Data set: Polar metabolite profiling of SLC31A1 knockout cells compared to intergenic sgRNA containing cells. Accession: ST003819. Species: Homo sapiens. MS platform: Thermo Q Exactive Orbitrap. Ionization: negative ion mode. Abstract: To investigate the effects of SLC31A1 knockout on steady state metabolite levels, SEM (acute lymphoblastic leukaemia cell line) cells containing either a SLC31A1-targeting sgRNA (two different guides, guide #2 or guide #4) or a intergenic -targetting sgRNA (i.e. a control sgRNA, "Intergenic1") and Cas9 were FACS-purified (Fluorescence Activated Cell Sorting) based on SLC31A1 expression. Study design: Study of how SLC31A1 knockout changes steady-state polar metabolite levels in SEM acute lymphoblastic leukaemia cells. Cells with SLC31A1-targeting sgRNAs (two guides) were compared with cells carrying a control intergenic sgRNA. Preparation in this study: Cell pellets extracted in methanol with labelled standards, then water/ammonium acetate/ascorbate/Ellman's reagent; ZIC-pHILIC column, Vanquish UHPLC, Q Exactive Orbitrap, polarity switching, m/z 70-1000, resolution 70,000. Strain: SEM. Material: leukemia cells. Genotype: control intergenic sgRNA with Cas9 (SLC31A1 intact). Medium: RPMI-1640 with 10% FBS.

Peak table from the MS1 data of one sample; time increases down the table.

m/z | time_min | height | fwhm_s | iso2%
430.940 | 3.99 | 1.1e6 | 29 | -
111.986 | 3.99 | 7.3e5 | 19 | -
164.993 | 3.99 | 6.0e5 | 7 | -
127.976 | 3.99 | 4.9e5 | 15 | -
80.965 | 3.99 | 4.5e5 | 15 | -
230.947 | 4.01 | 1.7e6 | 29 | -
139.963 | 4.01 | 9.9e5 | 31 | -
199.948 | 4.01 | 8.6e5 | 28 | -
81.976 | 4.01 | 4.6e5 | 16 | -
144.959 | 4.02 | 1.3e6 | 33 | -
229.954 | 4.02 | 8.3e5 | 25 | -
151.005 | 4.04 | 9.6e5 | 104 | -
167.958 | 4.04 | 6.7e5 | 23 | -
156.966 | 4.06 | 1.1e6 | 38 | -
233.976 | 4.06 | 8.6e5 | 13 | -
139.981 | 4.06 | 4.8e5 | 19 | -
87.996 | 4.08 | 1.7e6 | 6 | -
167.988 | 4.08 | 1.2e6 | 17 | -
76.970 | 4.08 | 6.8e5 | 8 | -
307.128 | 4.08 | 6.5e5 | 8 | -
152.984 | 4.10 | 1.8e6 | 24 | -
152.985 | 4.10 | 1.2e6 | 14 | -
201.996 | 4.10 | 7.3e5 | 8 | -
155.988 | 4.10 | 7.2e5 | 11 | -
106.996 | 4.12 | 2.5e6 | 10 | -
307.004 | 4.12 | 2.3e6 | 8 | -
416.948 | 4.12 | 9.1e5 | 20 | -
243.990 | 4.12 | 8.8e5 | 9 | -
127.004 | 4.14 | 2.1e6 | 21 | -
125.997 | 4.14 | 9.3e5 | 16 | -
91.437 | 4.16 | 6.7e5 | 8 | -
155.963 | 4.18 | 1.0e6 | 34 | -
217.982 | 4.20 | 1.1e6 | 11 | -
98.991 | 4.20 | 8.4e5 | 17 | -
154.993 | 4.22 | 1.6e6 | 9 | -
138.980 | 4.25 | 2.0e6 | 13 | -
198.014 | 4.29 | 1.6e6 | 14 | -
215.987 | 4.29 | 1.5e6 | 11 | -
154.047 | 4.29 | 1.2e6 | 16 | -
173.026 | 4.31 | 1.4e6 | 11 | -
247.977 | 4.31 | 1.1e6 | 7 | -
139.023 | 4.35 | 1.5e6 | 24 | -
236.968 | 4.35 | 1.5e6 | 21 | -
141.067 | 4.37 | 1.9e6 | 9 | -
205.982 | 4.37 | 1.8e6 | 16 | -
195.004 | 4.39 | 2.0e6 | 7 | -
229.016 | 4.39 | 1.4e6 | 21 | -
88.108 | 4.39 | 1.1e6 | 9 | -
257.935 | 4.41 | 1.5e6 | 11 | -
310.977 | 4.41 | 1.3e6 | 21 | -
174.014 | 4.43 | 1.8e6 | 19 | -
197.977 | 4.43 | 1.6e6 | 6 | -
156.001 | 4.44 | 1.5e6 | 23 | -
178.987 | 4.46 | 1.9e6 | 11 | -
200.983 | 4.50 | 1.5e6 | 40 | -
305.978 | 4.54 | 1.6e6 | 10 | -
139.029 | 4.56 | 1.6e6 | 21 | -
153.988 | 4.58 | 2.3e6 | 39 | -
140.051 | 4.58 | 2.1e6 | 14 | -
126.986 | 4.60 | 2.4e6 | 44 | -
217.982 | 4.62 | 1.7e6 | 16 | -
180.988 | 4.64 | 2.0e6 | 13 | -
178.988 | 4.64 | 1.7e6 | 13 | -
153.946 | 4.64 | 1.7e6 | 45 | -
194.011 | 4.65 | 2.0e6 | 32 | -
262.983 | 4.67 | 2.3e6 | 15 | -
88.105 | 4.67 | 1.9e6 | 33 | -
236.968 | 4.67 | 1.6e6 | 7 | -
201.996 | 4.69 | 1.9e6 | 23 | -
176.017 | 4.71 | 2.4e6 | 29 | -
258.028 | 4.71 | 2.3e6 | 6 | -
213.987 | 4.71 | 1.9e6 | 20 | -
108.003 | 4.71 | 1.7e6 | 17 | -
88.218 | 4.71 | 1.5e6 | 15 | -
174.014 | 4.73 | 1.8e6 | 14 | -
154.003 | 4.77 | 2.4e6 | 30 | -
258.011 | 4.77 | 2.3e6 | 14 | -
230.995 | 4.77 | 1.9e6 | 21 | -
306.840 | 4.77 | 1.8e6 | 8 | -
202.014 | 4.81 | 2.1e6 | 16 | -
219.982 | 4.85 | 1.4e6 | 14 | -
138.968 | 4.87 | 1.6e6 | 7 | -
310.977 | 4.90 | 2.1e6 | 24 | -
204.998 | 4.90 | 1.5e6 | 6 | -
179.996 | 4.92 | 2.0e6 | 14 | -
156.996 | 4.96 | 2.4e6 | 10 | -
78.906 | 4.98 | 1.6e6 | 47 | -
350.964 | 5.00 | 2.1e6 | 16 | -
151.994 | 5.00 | 2.0e6 | 36 | -
138.942 | 5.00 | 1.9e6 | 57 | -
176.018 | 5.00 | 1.6e6 | 7 | -
244.007 | 5.02 | 1.6e6 | 20 | -
247.977 | 5.06 | 2.2e6 | 28 | -
184.961 | 5.06 | 1.9e6 | 15 | -
306.844 | 5.08 | 2.5e6 | 34 | -
202.014 | 5.08 | 2.2e6 | 11 | -
141.985 | 5.10 | 2.4e6 | 7 | -
178.987 | 5.10 | 2.3e6 | 18 | -
192.979 | 5.10 | 2.1e6 | 8 | -
109.983 | 5.10 | 1.4e6 | 10 | -
177.001 | 5.13 | 2.0e6 | 9 | -
154.048 | 5.13 | 2.0e6 | 65 | -
307.127 | 5.15 | 2.4e6 | 70 | -
138.968 | 5.19 | 2.2e6 | 11 | -
78.906 | 5.19 | 1.6e6 | 15 | -
174.014 | 5.21 | 2.0e6 | 8 | -
305.979 | 5.21 | 1.6e6 | 10 | -
167.988 | 5.23 | 1.9e6 | 11 | -
139.030 | 5.23 | 1.8e6 | 68 | -
353.974 | 5.25 | 2.3e6 | 17 | -
88.108 | 5.25 | 2.3e6 | 30 | -
76.748 | 5.25 | 2.1e6 | 52 | -
244.007 | 5.25 | 2.0e6 | 9 | -
217.982 | 5.25 | 2.0e6 | 33 | -
197.738 | 5.25 | 1.6e6 | 31 | -
156.996 | 5.27 | 2.0e6 | 9 | -
236.968 | 5.27 | 1.8e6 | 14 | -
350.964 | 5.27 | 1.7e6 | 7 | -
154.981 | 5.31 | 2.0e6 | 14 | -
257.955 | 5.32 | 2.0e6 | 5 | -
258.021 | 5.32 | 1.7e6 | 7 | -
310.977 | 5.38 | 1.1e6 | 9 | -
214.009 | 5.42 | 1.5e6 | 11 | -
246.023 | 5.42 | 1.5e6 | 11 | -
461.074 | 5.42 | 1.4e6 | 6 | -
239.020 | 5.42 | 1.4e6 | 8 | -
84.333 | 5.42 | 1.4e6 | 9 | -
129.019 | 5.44 | 2.2e6 | 13 | -
196.041 | 5.44 | 1.1e6 | 7 | -
123.009 | 5.44 | 8.6e5 | 15 | -
319.003 | 5.46 | 2.3e6 | 10 | -
261.010 | 5.46 | 1.2e6 | 14 | -
211.025 | 5.46 | 5.4e5 | 14 | -
316.040 | 5.48 | 1.4e6 | 20 | -
205.035 | 5.48 | 1.2e6 | 7 | -
259.046 | 5.48 | 8.0e5 | 26 | -
494.890 | 5.48 | 7.1e5 | 24 | -
259.970 | 5.48 | 6.5e5 | 16 | -
170.020 | 5.48 | 6.0e5 | 8 | -
147.020 | 5.48 | 5.4e5 | 7 | -
168.030 | 5.50 | 8.2e5 | 15 | -
233.977 | 5.50 | 6.4e5 | 6 | -
187.022 | 5.52 | 1.2e6 | 16 | -
80.965 | 5.52 | 8.3e5 | 37 | -
244.007 | 5.52 | 6.2e5 | 24 | -
399.961 | 5.52 | 4.9e5 | 8 | -
395.052 | 5.55 | 6.0e5 | 13 | -
76.970 | 5.57 | 7.4e5 | 46 | -
84.332 | 5.57 | 6.7e5 | 9 | -
150.002 | 5.57 | 6.3e5 | 11 | -
215.987 | 5.57 | 4.7e5 | 10 | -
198.986 | 5.57 | 4.5e5 | 16 | -
136.994 | 5.57 | 4.2e5 | 15 | -
198.002 | 5.59 | 6.2e5 | 24 | -
157.062 | 5.59 | 5.9e5 | 11 | -
94.996 | 5.61 | 6.7e5 | 6 | -
247.046 | 5.61 | 5.5e5 | 11 | -
198.041 | 5.61 | 5.1e5 | 20 | -
212.018 | 5.61 | 3.9e5 | 13 | -
152.985 | 5.63 | 1.1e6 | 10 | -
315.035 | 5.63 | 6.7e5 | 16 | -
285.025 | 5.63 | 6.4e5 | 10 | -
156.996 | 5.63 | 4.8e5 | 29 | -
379.978 | 5.65 | 1.9e6 | 70 | -
394.750 | 5.65 | 1.6e6 | 25 | -
395.015 | 5.65 | 1.4e6 | 28 | -
199.991 | 5.65 | 6.0e5 | 13 | -
228.997 | 5.65 | 5.6e5 | 6 | -
322.989 | 5.65 | 5.4e5 | 7 | -
124.040 | 5.65 | 3.5e5 | 7 | -
87.009 | 5.65 | 3.1e5 | 11 | -
245.971 | 5.67 | 7.1e5 | 24 | -
307.131 | 5.67 | 4.9e5 | 10 | -
116.035 | 5.67 | 3.5e5 | 30 | -
245.030 | 5.69 | 8.8e5 | 17 | -
112.040 | 5.69 | 6.7e5 | 10 | -
105.019 | 5.69 | 6.3e5 | 15 | -
233.977 | 5.69 | 4.0e5 | 13 | -
153.993 | 5.71 | 1.0e6 | 23 | -
182.995 | 5.71 | 4.1e5 | 23 | -
164.018 | 5.73 | 5.3e5 | 8 | -
127.015 | 5.73 | 4.3e5 | 13 | -
170.992 | 5.73 | 4.2e5 | 11 | -
395.022 | 5.75 | 7.0e5 | 13 | -
277.943 | 5.75 | 5.4e5 | 28 | -
336.065 | 5.75 | 5.0e5 | 33 | -
106.996 | 5.76 | 1.5e6 | 11 | -
566.978 | 5.76 | 1.4e6 | 14 | -
154.962 | 5.76 | 1.3e6 | 9 | -
145.014 | 5.76 | 9.0e5 | 29 | -
176.057 | 5.76 | 5.0e5 | 13 | -
625.951 | 5.78 | 1.6e6 | 76 | -
257.869 | 5.78 | 8.4e5 | 9 | -
395.046 | 5.78 | 6.3e5 | 13 | -
293.176 | 5.78 | 4.8e5 | 33 | -
258.990 | 5.78 | 4.6e5 | 7 | -
378.970 | 5.80 | 1.9e6 | 65 | -
380.985 | 5.80 | 9.4e5 | 62 | -
426.954 | 5.80 | 7.0e5 | 32 | -
150.002 | 5.80 | 5.4e5 | 14 | -
